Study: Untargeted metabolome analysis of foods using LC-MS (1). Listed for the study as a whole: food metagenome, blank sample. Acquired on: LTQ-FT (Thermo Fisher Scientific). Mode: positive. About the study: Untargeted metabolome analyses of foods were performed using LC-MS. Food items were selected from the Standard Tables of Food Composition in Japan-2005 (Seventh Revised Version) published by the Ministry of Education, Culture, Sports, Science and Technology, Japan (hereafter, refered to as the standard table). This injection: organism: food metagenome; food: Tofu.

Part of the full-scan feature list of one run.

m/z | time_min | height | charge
789.374 | 36.56 | 3.2e4 | -
681.841 | 36.56 | 2.7e4 | -
666.185 | 36.65 | 4.1e4 | -
199.988 | 36.65 | 2.6e4 | -
242.034 | 36.65 | 2.3e4 | -
227.983 | 36.65 | 2.1e4 | -
442.092 | 36.72 | 3.1e4 | -
571.129 | 36.78 | 8.8e4 | 1
726.688 | 36.78 | 5.4e4 | 3
209.117 | 36.78 | 4.5e4 | -
434.238 | 36.78 | 4.5e4 | -
273.181 | 36.78 | 2.3e4 | -
588.155 | 36.78 | 2.3e4 | -
437.143 | 36.78 | 2.2e4 | -
814.127 | 36.86 | 6.8e4 | 2
814.377 | 36.86 | 6.4e4 | 2
632.218 | 36.95 | 2.5e4 | -
629.347 | 37.04 | 1.6e5 | 3
357.081 | 37.04 | 1.3e5 | 1
422.195 | 37.04 | 8.3e4 | -
374.108 | 37.04 | 6.9e4 | 1
725.903 | 37.04 | 3.2e4 | -
817.424 | 37.04 | 2.4e4 | -
422.988 | 37.12 | 1.2e5 | -
563.313 | 37.12 | 7.3e4 | 3
455.255 | 37.12 | 5.8e4 | -
406.244 | 37.12 | 3.7e4 | -
541.119 | 37.12 | 3.6e4 | -
665.171 | 37.20 | 1.5e5 | -
422.737 | 37.20 | 9.9e4 | 2
597.183 | 37.20 | 1.8e4 | -
605.269 | 37.28 | 3.9e4 | -
571.129 | 37.36 | 6.5e4 | -
592.111 | 37.36 | 5.8e4 | -
653.670 | 37.36 | 3.6e4 | -
217.097 | 37.36 | 2.3e4 | -
522.133 | 37.36 | 2.2e4 | -
405.175 | 37.44 | 3.2e4 | -
682.198 | 37.44 | 2.5e4 | -
425.191 | 37.51 | 9.9e4 | -
